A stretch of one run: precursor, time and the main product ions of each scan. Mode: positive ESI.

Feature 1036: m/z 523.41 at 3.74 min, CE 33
	329.28	100
	504.40	40
	505.43	26
	330.33	25
	503.37	13
	192.05	13
	506.40	9
	331.32	8
	328.57	6
	193.19	6
	227.07	4
	325.25	3
	458.37	3
	324.31	3
	313.19	3
	311.23	3
	326.31	2
	457.44	2

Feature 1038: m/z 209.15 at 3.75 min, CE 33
	191.07	100
	133.01	19
	134.08	4
	173.09	3
	177.05	3
	176.10	3
	163.12	2
	192.09	2
	179.98	2
	165.19	2
	149.04	2
	153.06	2
	134.99	2
	196.06	2
	177.89	1
	135.89	1
	167.11	1
	181.04	1

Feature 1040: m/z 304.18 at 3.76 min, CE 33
	287.01	100
	286.30	23
	199.11	21
	200.19	7
	285.25	7
	111.15	2
	271.10	2
	218.21	1
	290.11	1
	257.14	1
	272.09	1
	273.20	1

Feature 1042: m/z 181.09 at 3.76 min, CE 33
	134.09	100
	133.05	70
	163.00	28
	135.06	27
	132.16	9
	148.92	6
	162.02	6
	164.07	4
	160.91	2
	135.96	2
	147.86	1

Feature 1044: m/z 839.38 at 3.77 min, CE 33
	821.26	100
	659.46	30
	677.25	10
	789.44	9
	802.52	7
	658.80	5
	788.39	4
	554.44	4
	627.50	4
	803.55	3
	806.48	2
	819.49	2
	676.56	1
	807.41	1
	675.28	1
	645.49	1

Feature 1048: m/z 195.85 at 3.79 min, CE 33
	163.85	100
	162.93	19
	181.75	6
	177.07	5
	178.00	5
	179.05	3
	134.05	2
	135.06	1
	166.99	1
	149.22	1

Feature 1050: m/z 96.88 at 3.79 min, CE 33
	95.79	100
	96.97	89

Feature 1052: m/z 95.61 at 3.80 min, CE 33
	95.78	100
	94.92	52

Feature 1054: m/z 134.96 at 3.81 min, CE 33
	135.03	100
	89.00	59
	106.93	5
	116.89	1
	102.99	1
	101.92	1
	73.90	1
	115.95	1
	90.92	1

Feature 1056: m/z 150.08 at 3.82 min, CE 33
	149.97	100
	132.03	21
	131.00	18
	123.06	14
	122.03	6
	133.13	5
	130.05	2
	148.24	2
	121.02	1
	116.96	1

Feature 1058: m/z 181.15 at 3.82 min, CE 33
	134.02	100
	133.02	72
	162.94	39
	135.03	23
	132.12	8
	162.18	7
	149.06	5
	163.99	4
	160.95	2
	152.06	1
	136.11	1

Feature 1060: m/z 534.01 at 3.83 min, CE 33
	337.16	100
	354.70	33
	215.01	28
	336.50	25
	233.10	18
	187.13	4
	318.88	4
	173.11	3
	197.14	2
	205.26	2
	372.25	2
	499.24	2
	371.61	1
	353.07	1

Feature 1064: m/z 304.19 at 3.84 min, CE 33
	286.90	100
	198.99	21
	286.25	20
	285.28	8
	270.96	2
	111.08	2
	271.69	1
	288.93	1

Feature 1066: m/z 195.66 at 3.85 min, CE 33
	163.89	100
	162.92	27
	177.14	8
	149.97	8
	167.09	8
	178.09	8
	181.60	5
	179.04	4
	134.02	3
	149.21	3
	135.05	2
	168.07	2
	133.08	1
	151.06	1
	162.11	1

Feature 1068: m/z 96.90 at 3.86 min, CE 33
	95.91	100
	96.92	80

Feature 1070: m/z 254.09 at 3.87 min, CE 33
	237.00	100
	148.98	3
	235.16	2

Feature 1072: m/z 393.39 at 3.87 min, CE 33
	203.08	100
	148.99	73
	375.40	51
	231.18	37
	150.10	28
	201.12	28
	333.23	26
	374.44	24
	376.43	21
	213.09	19
	280.08	18
	185.00	18
	215.17	14
	273.21	14
	168.06	13
	279.08	12
	303.18	9
	204.00	9

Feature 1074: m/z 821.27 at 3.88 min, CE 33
	659.32	100
	627.32	39
	303.18	5
	789.31	5
	583.44	4
	641.45	3
	285.25	2
	803.64	2
	599.51	1
	494.16	1

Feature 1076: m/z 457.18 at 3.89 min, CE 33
	439.07	100
	191.13	67
	208.99	43
	421.14	27
	132.99	16
	403.21	6
	173.16	3
	137.13	3
	395.09	2
	337.19	2
	335.25	2
	149.10	2
	377.42	1
	317.24	1
	319.08	1

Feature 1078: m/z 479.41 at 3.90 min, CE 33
	435.42	100
	436.35	21
	289.26	11
	393.34	9
	417.38	3
	394.26	2
	271.14	2
	375.36	2
	231.18	2
	290.28	1
	418.49	1

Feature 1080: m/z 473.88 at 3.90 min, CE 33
	428.34	100
	457.35	67
	429.49	58
	455.37	56
	297.20	50
	328.33	47
	456.57	41
	280.25	40
	310.60	24
	454.31	23
	393.14	22
	444.95	19
	458.36	18
	279.23	18
	281.13	16
	339.16	16
	459.33	16
	440.63	15

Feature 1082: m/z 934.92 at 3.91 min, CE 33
	901.67	100
	435.35	52
	902.82	50
	479.25	38
	891.46	25
	901.03	21
	847.36	19
	477.55	12
	393.48	10
	771.35	10
	908.17	9
	915.33	7
	805.39	7
	916.33	6
	779.67	6
	917.77	5
	834.08	5
	880.27	5

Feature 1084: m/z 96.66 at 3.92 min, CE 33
	96.89	100
	68.96	1

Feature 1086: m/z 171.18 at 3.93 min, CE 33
	89.03	100
	71.87	13
	153.14	9
	142.16	2
	124.98	1
	152.13	1
	139.04	1
	89.97	1

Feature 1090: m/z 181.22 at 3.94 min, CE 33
	133.96	100
	132.93	69
	134.97	33
	163.03	24
	162.16	7
	149.07	7
	131.96	6
	164.13	5
	135.98	3
	161.08	2
	152.05	1
	148.02	1

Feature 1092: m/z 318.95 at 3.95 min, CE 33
	301.23	100
	302.25	69
	300.25	51
	273.20	2
	290.28	2
	272.18	1
	271.52	1

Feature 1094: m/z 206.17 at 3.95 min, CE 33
	188.97	100
	187.12	8
	169.90	3
	171.08	2
	149.06	1

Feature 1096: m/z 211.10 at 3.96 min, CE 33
	149.03	100
	193.06	84
	177.92	44
	192.07	31
	179.03	27
	194.10	19
	175.12	12
	150.03	11
	196.03	9
	180.15	9
	165.18	8
	183.06	7
	169.20	6
	105.00	6
	164.19	6
	134.98	5
	195.06	5
	183.86	4

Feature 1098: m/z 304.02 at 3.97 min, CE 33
	286.74	100
	199.07	19
	285.25	17
	135.04	5
	285.94	4
	136.10	3
	111.04	3
	271.56	2
	134.14	2
	267.28	2
	272.24	1
	257.21	1

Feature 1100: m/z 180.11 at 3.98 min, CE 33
	132.98	100
	133.90	96
	163.10	88
	131.99	19
	134.96	17
	162.15	17
	161.06	9
	148.04	6
	151.13	5
	180.16	3
	152.02	2
	160.10	2
	146.97	2
	144.94	2
	94.87	2
	136.98	2
	123.11	2
	131.35	1

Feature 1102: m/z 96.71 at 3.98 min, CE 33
	95.90	100
	97.00	76

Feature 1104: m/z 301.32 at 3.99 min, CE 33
	133.02	100
	133.99	75
	271.37	7
	270.23	6

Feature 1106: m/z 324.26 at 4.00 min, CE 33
	294.32	100
	190.11	50
	295.36	28
	293.32	13
	191.17	10
	172.01	8
	189.12	4
	306.11	1
	307.24	1
	172.94	1

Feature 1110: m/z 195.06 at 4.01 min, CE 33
	162.97	100
	177.15	2
	161.87	2
	166.13	1

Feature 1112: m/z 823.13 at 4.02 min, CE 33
	698.35	100
	659.53	64
	536.32	55
	538.36	49
	699.39	35
	700.37	34
	627.34	31
	537.41	28
	789.32	28
	791.50	27
	660.42	27
	658.90	21
	805.51	18
	790.44	17
	666.29	17
	804.82	16
	628.39	14
	661.45	13

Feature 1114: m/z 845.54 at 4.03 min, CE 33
	813.54	100
	722.46	78
	690.44	74
	814.60	32
	691.37	27
	723.49	21
	650.44	12
	827.60	7
	651.40	4
	795.51	3
	828.63	3
	649.76	2
	692.51	2
	796.46	1
	811.46	1
	694.47	1
	662.41	1

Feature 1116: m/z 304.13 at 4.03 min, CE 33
	286.79	100
	199.01	18
	285.25	10
	286.05	6
	267.34	2
	191.12	1
	275.74	1
	257.28	1
	272.02	1
	111.00	1

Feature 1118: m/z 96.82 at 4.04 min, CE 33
	95.81	100
	96.96	73

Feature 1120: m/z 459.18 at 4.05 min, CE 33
	211.23	100
	192.99	41
	175.07	25
	423.21	20
	135.10	14
	441.25	9
	133.06	3
	231.03	3
	440.45	2
	186.99	2
	249.02	1
	245.09	1
	397.15	1

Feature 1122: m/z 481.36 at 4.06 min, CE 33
	437.33	100
	438.31	23
	395.36	11
	419.37	3
	233.28	2
	396.35	2
	271.25	2
	377.37	2
	463.46	1

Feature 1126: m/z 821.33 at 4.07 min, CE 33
	659.34	100
	627.40	51
	789.45	11
	803.60	8
	641.45	6
	583.71	6
	303.26	4
	788.54	4
	285.21	3
	698.48	2
	802.50	2
	519.28	2
	609.38	1
	666.50	1
	771.33	1
	599.49	1

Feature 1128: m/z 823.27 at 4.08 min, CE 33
	659.34	100
	660.36	41
	627.34	36
	538.24	27
	805.37	21
	628.35	19
	803.44	17
	791.42	15
	661.45	14
	804.57	11
	773.49	9
	641.52	8
	789.43	8
	643.53	8
	700.47	6
	642.59	5
	506.41	5
	668.43	4

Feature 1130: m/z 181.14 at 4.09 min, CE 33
	163.02	100
	134.08	59
	133.10	40
	135.05	14
	132.12	5
	148.92	3
	162.02	3
	164.07	3
	125.08	3
	160.88	2
	147.91	1

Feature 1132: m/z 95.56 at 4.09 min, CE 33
	95.95	100
	94.87	47

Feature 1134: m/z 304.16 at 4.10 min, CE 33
	286.83	100
	199.14	18
	285.32	8
	111.02	2
	271.07	1
	267.27	1

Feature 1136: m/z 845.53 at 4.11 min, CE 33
	811.52	100
	812.50	58
	542.46	54
	722.46	50
	541.50	40
	690.49	39
	813.52	30
	691.49	22
	543.49	21
	650.50	17
	723.53	13
	409.39	13
	801.55	13
	767.60	8
	768.60	7
	651.47	6
	827.58	6
	814.53	6

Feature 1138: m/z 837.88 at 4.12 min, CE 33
	805.39	100
	714.54	90
	675.34	57
	804.51	50
	818.72	41
	819.62	21
	643.39	20
	673.87	16
	676.47	16
	715.51	15
	806.23	14
	793.45	14
	657.49	13
	787.29	13
	698.72	9
	642.51	8
	682.56	8
	656.39	7

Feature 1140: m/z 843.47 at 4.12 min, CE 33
	811.51	100
	542.47	54
	541.44	43
	812.54	24
	409.36	14
	767.55	13
	543.47	12
	768.64	4
	363.25	3
	364.26	3
	525.45	2
	410.44	2
	825.44	2
	379.19	2
	381.28	1
	350.38	1
	509.29	1
	826.56	1

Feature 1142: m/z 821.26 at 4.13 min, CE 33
	659.31	100
	627.29	42
	803.44	24
	641.54	22
	789.40	7
	303.15	6
	583.48	5
	285.36	3
	494.26	1
	476.44	1
	599.53	1

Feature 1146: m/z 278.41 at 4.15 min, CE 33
	233.22	100
	234.15	18
	116.92	16
	90.90	14
	104.98	13
	191.05	11
	155.06	10
	204.88	3
	179.10	2
	192.19	2
	83.90	2
	207.10	2
	218.20	2
	149.00	1
	117.94	1
	156.15	1
	91.98	1

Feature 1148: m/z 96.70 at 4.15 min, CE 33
	96.91	100
	69.03	1

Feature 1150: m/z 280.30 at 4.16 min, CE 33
	234.09	100
	204.92	18
	233.08	14
	116.96	10
	192.10	10
	90.88	9
	235.18	9
	105.03	9
	118.07	8
	156.13	7
	148.92	7
	106.00	6
	91.84	6
	155.04	4
	206.08	4
	191.16	3
	219.27	2
	180.19	2

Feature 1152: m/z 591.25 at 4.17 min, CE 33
	278.29	100
	233.27	3

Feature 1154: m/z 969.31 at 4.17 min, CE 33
	807.36	100
	775.46	54
	937.52	54
	645.35	35
	613.47	23
	684.37	6
	919.57	5
	901.46	4
	652.46	4
	814.54	4
	757.58	4
	951.60	3
	846.51	2
	522.43	2
	739.45	2
	789.59	1
	448.22	1
	935.59	1

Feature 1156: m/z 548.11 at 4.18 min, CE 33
	531.16	100
	530.10	17
	516.47	15
	387.48	10
	529.44	7
	385.36	6
	503.80	3
	367.36	3
	515.36	3
	501.63	2
	366.31	2
	414.40	2
	517.56	2
	369.21	2
	462.24	1
	483.67	1
	427.56	1
	351.79	1

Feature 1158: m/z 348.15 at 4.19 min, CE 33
	330.94	100
	313.18	11
	209.12	9
	227.12	3

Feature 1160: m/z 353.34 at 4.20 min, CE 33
	309.32	100
	249.20	64
	310.32	12
	267.20	10
	250.21	8
	205.23	7
	335.22	5
	268.27	1
	336.27	1
	317.29	1
	334.22	1

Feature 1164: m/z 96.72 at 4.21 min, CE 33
	95.93	100
	96.96	64

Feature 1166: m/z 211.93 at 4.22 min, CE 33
	194.96	100

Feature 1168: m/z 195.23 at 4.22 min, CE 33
	134.05	100
	134.95	24
	133.15	9

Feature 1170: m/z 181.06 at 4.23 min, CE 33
	134.01	100
	133.11	81
	163.02	37
	134.95	22
	132.00	8
	162.10	6
	149.01	6
	164.13	4
	161.02	2
	147.88	1
	152.19	1

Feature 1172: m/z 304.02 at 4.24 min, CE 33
	286.90	100
	198.97	23
	286.29	21
	285.20	13
	271.07	3
	110.95	2
	191.06	2
	243.13	2
	288.29	2
	267.39	2
	268.28	2
	257.39	1
	137.04	1
	259.26	1
	245.27	1
	272.01	1
	229.19	1

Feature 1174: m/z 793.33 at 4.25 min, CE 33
	775.48	100
	761.49	48
	749.49	25
	613.38	18
	599.30	17
	587.50	13
	631.39	11
	626.48	11
	670.43	7
	762.56	4
	776.44	3
	464.37	3
	638.44	2
	750.62	2
	652.40	1
	743.43	1
	434.42	1
	757.31	1

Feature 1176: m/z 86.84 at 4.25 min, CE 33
	86.81	100
	68.96	1

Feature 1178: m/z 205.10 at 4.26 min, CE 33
	186.99	100
	186.01	47
	170.15	25
	169.01	11
	148.97	8
	187.96	6
	115.98	4
	174.03	2
	172.91	2
	159.09	2
	172.04	1
	177.05	1

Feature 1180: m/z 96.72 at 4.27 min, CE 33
	95.88	100
	96.93	67

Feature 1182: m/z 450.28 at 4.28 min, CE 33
	433.40	100

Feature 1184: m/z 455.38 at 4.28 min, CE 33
	327.36	100
	411.27	59
	437.44	17
	385.31	16
	328.30	16
	367.19	9
	275.16	8
	311.17	8
	293.46	7
	239.19	7
	436.37	7
	412.42	6
	408.64	6
	422.37	5
	438.37	5
	309.36	4
	419.46	4
	283.33	3

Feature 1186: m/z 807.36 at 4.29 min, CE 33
	775.54	100
	613.43	30
	645.41	22
	684.40	9
	652.52	4
	522.40	3
	643.42	2
	757.42	2
	682.44	2
	490.43	1
	773.49	1
	595.61	1

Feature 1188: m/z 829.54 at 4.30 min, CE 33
	797.47	100
	798.50	38
	753.45	1

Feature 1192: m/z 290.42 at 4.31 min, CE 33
	228.17	100
	229.23	15
	272.25	12
	273.26	2
	101.91	1
	271.53	1

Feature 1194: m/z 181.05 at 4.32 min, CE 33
	133.93	100
	132.93	73
	163.03	34
	135.01	19
	162.13	8
	132.00	6
	149.01	5
	164.03	3
	161.00	2
	145.11	1
	148.19	1

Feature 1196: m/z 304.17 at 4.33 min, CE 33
	286.84	100
	199.19	13
	285.18	9
	111.05	2
	198.56	2
	267.39	2
	271.05	1
	257.29	1
	243.13	1

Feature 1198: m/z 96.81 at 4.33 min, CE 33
	96.89	100
	68.95	1

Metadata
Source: Nicotiana tabacum
Sample: material: leaf; strain: White Burley; method: LC-MS positive ion mode, Thermo LTQ
Dataset: M-CMV infected Nicotiana tabacum
